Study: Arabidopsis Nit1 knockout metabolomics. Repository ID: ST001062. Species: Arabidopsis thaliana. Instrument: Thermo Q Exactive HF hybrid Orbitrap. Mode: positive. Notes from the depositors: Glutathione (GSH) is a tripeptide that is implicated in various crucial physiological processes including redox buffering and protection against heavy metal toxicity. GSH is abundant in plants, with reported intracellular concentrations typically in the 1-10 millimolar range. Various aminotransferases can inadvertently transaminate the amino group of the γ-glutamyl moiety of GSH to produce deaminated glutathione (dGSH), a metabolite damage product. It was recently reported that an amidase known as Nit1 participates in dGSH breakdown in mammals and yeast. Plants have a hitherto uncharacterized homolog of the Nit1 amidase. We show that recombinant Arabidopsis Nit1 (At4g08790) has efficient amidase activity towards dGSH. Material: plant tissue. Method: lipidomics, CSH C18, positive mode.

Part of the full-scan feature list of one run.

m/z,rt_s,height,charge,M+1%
153.091,91,1.7e6,1,11
228.233,91,1.4e6,1,16
135.081,91,1.0e6,1,9
368.220,91,6.6e5,1,17
188.128,91,6.4e5,1,10
194.115,91,6.4e5,-,-
619.436,91,5.9e5,1,43
374.302,91,5.7e5,-,-
155.107,91,5.1e5,1,7
152.107,91,4.9e5,-,-
142.123,91,4.7e5,-,-
417.369,91,4.3e5,1,34
312.254,91,3.4e5,-,-
1041.830,92,1.8e6,1,10
825.477,92,7.5e5,1,47
820.522,92,5.9e5,1,49
618.427,92,3.5e5,-,-
1041.329,92,3.6e6,1,16
1041.079,92,2.9e6,2,96
1040.828,92,1.1e6,-,-
722.506,92,5.8e5,1,44
766.532,92,5.1e5,1,42
293.248,93,1.2e6,1,24
678.481,93,7.1e5,1,43
801.477,93,4.2e5,1,45
634.453,94,8.4e5,1,37
663.372,94,3.9e5,1,36
510.356,94,3.0e6,1,31
590.427,94,9.6e5,1,29
698.438,94,6.9e5,1,38
360.254,94,4.4e5,1,26
546.401,95,1.1e6,1,29
326.269,95,3.7e5,1,23
1044.833,95,1.2e6,2,66
242.285,95,1.2e6,1,15
414.322,95,1.1e6,1,20
502.374,95,1.1e6,1,30
458.348,95,1.0e6,1,28
1044.583,95,9.4e5,2,134
370.296,95,9.3e5,1,23
375.251,95,9.1e5,1,22
1044.331,95,3.6e5,-,-
784.477,96,9.9e5,1,49
344.316,96,4.6e5,-,-
141.001,97,2.8e6,1,8
299.258,97,1.0e6,-,-
284.331,97,4.5e5,-,-
330.243,97,3.9e5,1,28
702.472,97,2.2e6,1,41
170.118,98,3.5e6,1,10
155.107,98,1.6e6,1,10
142.123,98,1.4e6,1,7
153.091,98,1.3e6,1,8
194.115,98,1.1e6,-,-
634.408,98,9.1e5,1,28
417.369,98,9.0e5,1,22
347.291,98,8.3e5,1,22
374.302,98,8.2e5,-,-
368.220,98,7.3e5,1,20
135.081,98,7.3e5,1,12
171.102,98,4.9e5,-,-
681.503,98,4.6e5,1,39
125.096,98,4.6e5,-,-
321.240,98,3.4e5,1,33
671.273,99,9.5e5,1,50
633.197,99,4.1e5,1,48
654.435,99,9.5e5,1,38
181.122,99,5.9e5,1,8
617.421,99,4.1e5,-,-
581.399,99,3.7e5,1,44
427.267,100,1.3e6,1,23
314.269,100,5.5e5,1,20
450.343,100,4.0e5,1,25
149.024,100,4.0e6,-,-
375.269,100,3.3e6,1,29
422.312,100,8.4e5,1,25
402.358,101,1.5e6,1,24
375.251,101,2.9e6,1,21
214.102,101,9.4e5,-,-
370.295,101,8.5e5,1,20
353.269,101,3.9e5,1,24
660.424,103,2.9e6,1,37
127.586,103,8.3e5,-,-
692.451,103,8.0e5,1,39
590.297,103,6.8e5,1,30
682.406,103,6.5e5,1,35
619.436,103,6.0e5,1,43
127.589,103,5.6e5,-,-
639.403,103,4.9e5,-,-
815.457,103,3.4e5,1,47
600.326,103,5.4e5,1,30
548.312,103,5.1e5,-,-
594.308,103,4.4e5,1,35
634.409,104,6.2e5,1,31
530.349,104,7.4e5,1,34
485.290,104,4.7e5,1,30
325.235,105,4.3e5,-,-
288.922,107,3.5e5,-,-
316.285,107,3.3e5,-,-
321.240,107,3.2e5,-,-
